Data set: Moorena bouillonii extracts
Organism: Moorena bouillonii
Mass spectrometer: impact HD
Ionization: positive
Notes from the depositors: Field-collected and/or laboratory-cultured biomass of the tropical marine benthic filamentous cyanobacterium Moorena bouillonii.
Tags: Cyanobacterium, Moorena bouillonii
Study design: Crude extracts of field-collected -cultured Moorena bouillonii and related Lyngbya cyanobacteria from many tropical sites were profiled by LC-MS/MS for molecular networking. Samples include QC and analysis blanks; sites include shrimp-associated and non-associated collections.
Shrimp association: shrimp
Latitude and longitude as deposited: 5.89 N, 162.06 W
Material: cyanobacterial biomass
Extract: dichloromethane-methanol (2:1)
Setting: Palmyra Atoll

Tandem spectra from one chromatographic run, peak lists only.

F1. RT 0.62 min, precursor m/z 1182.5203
strong (>30%): 308.150 580.331
medium (5-30%): 467.246 468.089 466.095 309.155 215.122 581.336 326.162 142.061 197.111 779.302 421.239 197.074 781.295 1005.420 384.206 393.243

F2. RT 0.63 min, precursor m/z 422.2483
strong (>30%): 114.100 105.041 248.187 292.180
medium (5-30%): 422.244 267.181 115.103 163.091 137.070 160.111 249.192 100.083 121.039 419.237 107.054 321.103 93.040 202.141

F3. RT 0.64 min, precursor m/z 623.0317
strong (>30%): 623.031 540.004 477.985
medium (5-30%): 558.016 475.991 455.983 393.964 413.972 415.966 541.006 331.945 351.952 289.932
weak (<5%): 457.980 287.936 478.983 353.947 290.916

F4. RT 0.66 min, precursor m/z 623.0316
strong (>30%): 623.032 540.004 477.986
medium (5-30%): 558.015 475.990 393.964 455.984 413.971 415.966 541.006 331.945 351.952 289.932
weak (<5%): 457.980 478.984 269.923 353.947 395.958

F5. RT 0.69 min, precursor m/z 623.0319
strong (>30%): 623.032 540.004 477.986
medium (5-30%): 558.015 393.964 475.990 455.983 415.967 413.970 331.944 541.007 351.952 289.931 457.980
weak (<5%): 353.947 395.961 373.957 290.915

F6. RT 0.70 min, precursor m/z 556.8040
strong (>30%): 196.114 168.117 150.068
medium (5-30%): 170.075 268.117 243.099 309.207 381.206 197.119 215.101 295.153 308.118 498.287 454.261 169.119 298.140 281.210 120.055

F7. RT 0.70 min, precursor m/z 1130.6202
strong (>30%): 420.186 196.115 576.338 309.206 1112.611 243.098 421.190
medium (5-30%): 410.260 1113.610 150.069 804.395 215.101 577.342 503.227 168.117 805.399 475.287 268.116

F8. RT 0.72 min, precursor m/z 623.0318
strong (>30%): 623.032 540.005 477.986
medium (5-30%): 558.015 475.990 393.965 455.984 413.972 415.967 331.945 541.008 351.952 457.979
weak (<5%): 289.933 353.947 478.984 395.961 373.957

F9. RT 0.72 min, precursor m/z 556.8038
strong (>30%): 196.115 168.117 150.069
medium (5-30%): 170.075 215.102 268.117 197.117 243.099 309.207 381.204 70.031 169.120 454.264 498.286 295.155 410.258 363.196 326.140

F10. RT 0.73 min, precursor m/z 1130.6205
strong (>30%): 420.187 243.098 576.339 196.115 1112.610 309.207
medium (5-30%): 410.259 421.190 1113.613 150.069 804.396 215.100 577.342 503.227 268.117 805.400 168.117 281.210

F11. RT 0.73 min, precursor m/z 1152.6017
strong (>30%): 1152.602
medium (5-30%): 584.785
weak (<5%): 585.285 1108.582 1134.602 585.786 1135.602 1109.587 421.190 593.784 576.365

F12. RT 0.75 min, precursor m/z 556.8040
strong (>30%): 196.115 168.117 150.068
medium (5-30%): 170.076 268.116 309.207 197.117 215.102 243.098 295.154 70.031 215.120 169.120 381.206 454.262 420.189 250.104 120.054

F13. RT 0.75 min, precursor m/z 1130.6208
strong (>30%): 420.186 243.098 576.338 196.115 309.206 1112.610 410.259
medium (5-30%): 421.189 1113.611 150.069 804.396 215.101 577.343 503.225 805.399 1114.615 411.262 168.118

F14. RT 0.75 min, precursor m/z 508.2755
strong (>30%): 184.150 150.068 268.116 170.075 86.065 212.148
medium (5-30%): 215.101 295.154 224.087 243.098 298.144 151.070 185.154 269.118 167.061 120.054 405.734 420.186

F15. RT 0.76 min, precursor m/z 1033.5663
strong (>30%): 420.186 243.098
medium (5-30%): 421.190 1015.556 150.068 268.116 215.101 479.282 804.395 1016.559 503.226 212.148 295.154 244.102 313.201 805.398 326.140 187.103

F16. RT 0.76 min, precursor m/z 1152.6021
strong (>30%): 1152.601
weak (<5%): 584.784 585.283 420.184 1134.585 1055.547 1056.557 1108.588 536.253 1135.606 150.067 1043.473 536.751 1109.578 1027.499 598.316 421.181 585.787

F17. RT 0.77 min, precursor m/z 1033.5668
strong (>30%): 420.186 243.098
medium (5-30%): 421.189 150.069 1015.555 215.101 268.116 479.283 1016.558 804.395 503.226 212.147 295.154 244.101 805.398 313.202 187.103 326.141

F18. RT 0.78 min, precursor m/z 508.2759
strong (>30%): 184.150 150.068 268.116 86.065 170.076 212.147
medium (5-30%): 295.154 215.101 224.087 243.098 298.144 185.153 120.054 151.071 269.118 167.060 405.735 391.737

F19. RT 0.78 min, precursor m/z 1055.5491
strong (>30%): 1055.548
medium (5-30%): 536.256
weak (<5%): 536.756 537.257 1037.535 544.242 1011.521 544.742 1012.528 1038.545 420.185 545.256 545.756

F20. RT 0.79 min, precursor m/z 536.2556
strong (>30%): 536.256 150.068 308.117
medium (5-30%): 527.249 477.713 527.754 389.171 375.174 309.121 151.071 514.745 514.241 380.147 486.720 398.177 468.704 505.241 184.151

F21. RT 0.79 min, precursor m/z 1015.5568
strong (>30%): 420.186 243.098 150.068 421.191
medium (5-30%): 215.101 268.116 479.283 1015.550 212.149 804.400 187.103 244.102 326.140 120.054 295.153 805.403 503.222 313.200

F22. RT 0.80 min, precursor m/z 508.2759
strong (>30%): 150.068 184.150 86.065 268.116 170.075 212.147
medium (5-30%): 215.101 224.087 243.098 298.142 167.061 120.055 295.154 185.154 151.071 187.104 326.140 185.073

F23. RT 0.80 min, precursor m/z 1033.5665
strong (>30%): 420.186 243.098
medium (5-30%): 421.189 150.068 1015.556 268.115 215.101 479.282 1016.558 804.398 503.226 212.148 295.154 244.101 313.201 805.396 187.103 773.449

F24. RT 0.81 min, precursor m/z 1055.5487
strong (>30%): 1055.548
weak (<5%): 536.757 536.253 1011.526 1012.530 660.304 1037.546 545.263 150.069 1038.542 544.239 537.263 938.473 1013.514 663.312

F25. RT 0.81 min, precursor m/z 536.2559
strong (>30%): 536.254 150.068
medium (5-30%): 308.118 477.716 527.252 398.176 514.749 478.214 184.150 375.174 389.175 514.236 309.118 367.167 212.148 528.246 86.065 527.754

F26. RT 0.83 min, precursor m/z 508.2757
strong (>30%): 150.068 184.151 268.116 86.065 170.075 212.146
medium (5-30%): 224.085 215.102 243.098 151.071 298.143 295.155 405.734 420.185 269.118 250.105 185.153 303.159

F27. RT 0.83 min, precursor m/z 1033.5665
strong (>30%): 420.185 243.098
medium (5-30%): 421.190 150.067 1015.552 268.117 479.284 215.100 804.394 212.148 1016.559 295.153 503.224 244.101 313.202 805.396 326.137 187.104

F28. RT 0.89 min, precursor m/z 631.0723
strong (>30%): 595.094 597.094 596.095
medium (5-30%): 466.103 598.095 631.073 468.097
weak (<5%): 467.108 551.101 523.037 611.081 278.031 394.041

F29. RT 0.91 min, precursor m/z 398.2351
strong (>30%): 398.234
medium (5-30%): 214.200 115.933
weak (<5%): 133.945 215.204 200.183 286.225 373.957 113.937 247.918 144.114 300.239 228.216 151.955 109.077 196.191 147.055 126.102

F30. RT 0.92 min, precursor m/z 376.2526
strong (>30%): 376.252
medium (5-30%): 302.177 293.176 292.191 209.113
weak (<5%): 303.181 275.166 358.245 336.109 105.041 148.989 218.113 130.976 231.017 126.027 240.140 276.163 215.046

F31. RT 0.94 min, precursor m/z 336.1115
strong (>30%): 336.111
medium (5-30%): 308.077
weak (<5%): 159.098 309.080 135.055 109.073 276.873

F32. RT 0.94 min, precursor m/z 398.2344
strong (>30%): 398.235
medium (5-30%): 214.200 115.932 133.946
weak (<5%): 272.211 393.962 247.916 286.225 215.204 240.183 290.916 196.187 373.956 149.109 246.905 316.972 72.902 156.084

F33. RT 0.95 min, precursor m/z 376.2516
strong (>30%): 376.251
medium (5-30%): 302.176 292.189 336.116 293.175 209.113 358.237 130.980
weak (<5%): 148.990 294.179 125.048 231.013 133.944

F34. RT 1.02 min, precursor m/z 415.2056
strong (>30%): 119.059
medium (5-30%): 120.063 135.056 107.057
weak (<5%): 105.041 111.017 117.042 91.024 133.042 136.059

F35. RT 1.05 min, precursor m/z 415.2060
strong (>30%): 119.059
medium (5-30%): 135.056 120.063 107.057
weak (<5%): 105.040 136.057 91.023 133.039 117.042 108.061

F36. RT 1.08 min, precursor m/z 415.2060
strong (>30%): 119.059
medium (5-30%): 135.055 120.062 107.058 91.024
weak (<5%): 117.044 108.063

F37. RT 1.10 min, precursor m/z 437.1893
strong (>30%): 437.189
medium (5-30%): 262.202 105.041 263.206 306.195 435.228
weak (<5%): 106.044 251.077 303.104 170.129 192.129 351.172

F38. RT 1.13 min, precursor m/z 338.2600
strong (>30%): 165.106 182.135
medium (5-30%): 320.247 219.157 107.057 183.137 164.122 183.117 139.087 147.092 125.070 166.103 121.075 97.072 123.089 95.057 109.039 119.063

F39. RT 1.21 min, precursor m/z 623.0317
strong (>30%): 623.032 540.004 477.986
medium (5-30%): 558.015 393.963 475.990 455.984 413.971 415.967 331.945 541.007 351.951 457.979 289.932
weak (<5%): 353.948 478.982 269.925 373.957

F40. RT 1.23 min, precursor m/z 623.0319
strong (>30%): 623.032 540.004 477.986
medium (5-30%): 558.015 475.990 393.964 455.983 415.967 413.972 331.944 541.006 351.951 289.931
weak (<5%): 457.979 373.957 269.924 353.947 290.915

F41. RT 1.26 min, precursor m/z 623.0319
strong (>30%): 623.032 540.004 477.986
medium (5-30%): 558.015 475.990 393.964 455.983 413.971 415.967 541.007 331.944 351.952 289.931
weak (<5%): 457.981 353.948 287.936 291.927 373.958

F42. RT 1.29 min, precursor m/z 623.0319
strong (>30%): 623.031 540.004
medium (5-30%): 477.986 558.015 393.964 475.989 455.984 415.966 413.971 331.944 541.007 351.951 289.931 457.979
weak (<5%): 353.948 269.923 478.982

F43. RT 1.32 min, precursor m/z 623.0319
strong (>30%): 623.031 540.004 477.985
medium (5-30%): 558.015 393.963 475.990 455.983 413.971 415.966 541.006 331.944 351.952 289.931
weak (<5%): 457.979 287.936 373.957 269.924 353.947

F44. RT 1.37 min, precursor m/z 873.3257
strong (>30%): 873.326 482.127 629.201 601.203 454.132 845.334 726.254 217.116 385.071
medium (5-30%): 413.067 698.264 630.202 846.330 602.211 483.130 727.261 455.134 243.137

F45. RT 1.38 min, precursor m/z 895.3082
strong (>30%): 895.308
weak (<5%): 456.131 315.181 874.332

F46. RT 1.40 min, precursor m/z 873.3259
strong (>30%): 873.327 482.129 629.199 454.133 601.206 845.330 726.251 217.116 385.075 413.070 698.260 630.205 602.209
medium (5-30%): 846.331 727.255 483.131 245.114 455.139

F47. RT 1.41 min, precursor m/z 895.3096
strong (>30%): 895.309
weak (<5%): 867.329 456.128 622.029

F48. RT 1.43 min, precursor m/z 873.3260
strong (>30%): 873.328 629.201 482.127 454.132 601.205 726.254 217.117 845.332 630.202 385.073
medium (5-30%): 413.068 602.207 698.259 483.132 846.335 245.114 727.257 631.202

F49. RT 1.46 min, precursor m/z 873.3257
strong (>30%): 629.198 873.324 482.131 454.133 601.203 726.260 845.329 698.261 630.203
medium (5-30%): 217.115 413.069 385.072 455.133 727.251 483.133 602.211 846.325 245.114

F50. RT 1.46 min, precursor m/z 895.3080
strong (>30%): 895.309
weak (<5%): 867.334

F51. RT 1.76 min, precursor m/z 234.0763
strong (>30%): 234.075 206.078
medium (5-30%): 205.070 204.063 179.066 131.022 207.081 146.036 180.063 149.919 217.070 219.052 165.047 232.057 189.049

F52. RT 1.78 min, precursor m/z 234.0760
strong (>30%): 234.075 206.078
medium (5-30%): 179.065 207.083 180.061 205.071 131.023 191.053 217.073 232.059 95.054 128.024
weak (<5%): 165.049 204.064 219.046 167.928 178.057 161.109

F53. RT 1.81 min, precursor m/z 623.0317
strong (>30%): 623.031 540.004 477.985
medium (5-30%): 558.015 393.964 475.990 455.982 413.972 331.944 415.967 541.007 351.952 289.932 457.979
weak (<5%): 269.924 478.985 353.948 333.940

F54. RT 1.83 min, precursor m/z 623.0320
strong (>30%): 623.032 540.004 477.986
medium (5-30%): 558.015 393.964 475.990 455.982 413.971 415.967 541.006 331.945 351.952 289.931
weak (<5%): 353.947 457.977 269.923 329.949 395.960

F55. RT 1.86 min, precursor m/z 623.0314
strong (>30%): 623.032 540.004 477.986
medium (5-30%): 558.015 393.964 475.990 455.984 413.971 331.945 415.967 541.007 351.952 289.931 457.979
weak (<5%): 353.947 290.916 291.927

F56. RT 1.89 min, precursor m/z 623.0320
strong (>30%): 623.032 540.004 477.986
medium (5-30%): 558.015 393.964 475.989 455.984 413.971 415.967 331.945 541.006 289.932 351.952 457.979
weak (<5%): 269.926 291.928 287.936 333.940

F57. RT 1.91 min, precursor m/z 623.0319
strong (>30%): 623.031 540.004 477.985
medium (5-30%): 558.015 393.964 475.989 455.983 413.970 415.967 541.006 331.944 351.951 289.931 457.979
weak (<5%): 353.946 287.936 395.960 478.983

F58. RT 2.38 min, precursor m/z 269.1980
strong (>30%): 223.189 121.075 93.040 107.058 79.021 135.093
medium (5-30%): 81.037 183.119 224.190 91.023 95.056 145.077 149.108 109.072 205.176 122.078 111.053 141.105

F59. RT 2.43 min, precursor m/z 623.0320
strong (>30%): 623.031 540.004 477.986
medium (5-30%): 558.016 393.964 475.989 455.983 415.966 413.970 331.945 541.006 351.951 289.931 457.979
weak (<5%): 291.927 395.962 290.916 353.947

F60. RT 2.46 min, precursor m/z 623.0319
strong (>30%): 623.032 540.004 477.986
medium (5-30%): 558.015 475.990 393.964 455.982 413.971 415.967 331.944 541.006 351.951 289.932
weak (<5%): 457.978 353.946 478.982 395.960 269.924

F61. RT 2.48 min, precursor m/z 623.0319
strong (>30%): 623.031 540.004 477.986
medium (5-30%): 558.016 393.964 475.990 455.983 415.967 413.971 331.944 541.006 351.951 289.932 457.980
weak (<5%): 353.948 269.925 395.960 333.941

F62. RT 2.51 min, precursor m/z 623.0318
strong (>30%): 623.031 540.004 477.986
medium (5-30%): 558.016 393.964 475.990 455.984 415.967 413.970 331.944 541.007 351.951 289.932
weak (<5%): 457.979 290.917 353.947 269.925 395.960

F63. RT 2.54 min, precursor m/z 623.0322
strong (>30%): 623.032 540.004 477.986
medium (5-30%): 558.015 475.990 393.965 455.983 415.967 413.971 331.944 541.008 351.951 289.931 457.979
weak (<5%): 333.940 269.924 125.966 395.958

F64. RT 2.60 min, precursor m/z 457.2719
strong (>30%): 457.272
medium (5-30%): 168.081 323.218

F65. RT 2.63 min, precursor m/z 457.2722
strong (>30%): 457.274
medium (5-30%): 168.082 185.109 136.051
weak (<5%): 109.073

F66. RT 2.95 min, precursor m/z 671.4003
strong (>30%): 671.401
medium (5-30%): 515.304
weak (<5%): 288.150 669.403 279.115

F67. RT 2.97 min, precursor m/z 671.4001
strong (>30%): 671.400
medium (5-30%): 288.146
weak (<5%): 515.315 600.365 289.152 549.287 190.066 279.118 415.254 416.265 533.298

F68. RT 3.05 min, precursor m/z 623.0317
strong (>30%): 623.032 540.003 477.986
medium (5-30%): 558.016 393.964 475.990 455.984 413.971 415.967 541.007 331.944 351.952 289.932 457.978
weak (<5%): 353.946 395.961 559.019

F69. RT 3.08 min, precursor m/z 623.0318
strong (>30%): 623.031 540.004 477.986
medium (5-30%): 558.015 475.990 393.964 455.982 413.971 331.945 415.967 541.007 351.951 289.931
weak (<5%): 457.978 353.946 269.924 478.984 395.960

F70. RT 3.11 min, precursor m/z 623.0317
strong (>30%): 623.032 540.004 477.985
medium (5-30%): 558.014 475.990 393.964 455.983 415.966 413.971 541.007 331.944 351.952 289.931 457.979
weak (<5%): 478.987 269.925 373.958 353.947

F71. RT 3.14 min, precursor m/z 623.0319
strong (>30%): 623.031 540.004 477.986
medium (5-30%): 558.015 393.964 475.990 455.984 415.966 413.971 541.006 331.945 351.952 289.932 457.980
weak (<5%): 478.985 269.924 353.947 291.927

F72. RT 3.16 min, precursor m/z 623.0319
strong (>30%): 623.031 540.004 477.986
medium (5-30%): 558.015 475.990 393.964 455.983 415.966 413.971 331.944 541.006 351.952 457.978 289.931
weak (<5%): 353.947 269.924 291.926 478.982

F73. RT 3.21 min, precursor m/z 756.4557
strong (>30%): 756.454
medium (5-30%): 101.030 325.226
weak (<5%): 249.168

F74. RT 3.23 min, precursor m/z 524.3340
strong (>30%): 506.322 524.334 507.323
medium (5-30%): 382.229 383.228 391.255 189.048 522.248
weak (<5%): 508.324
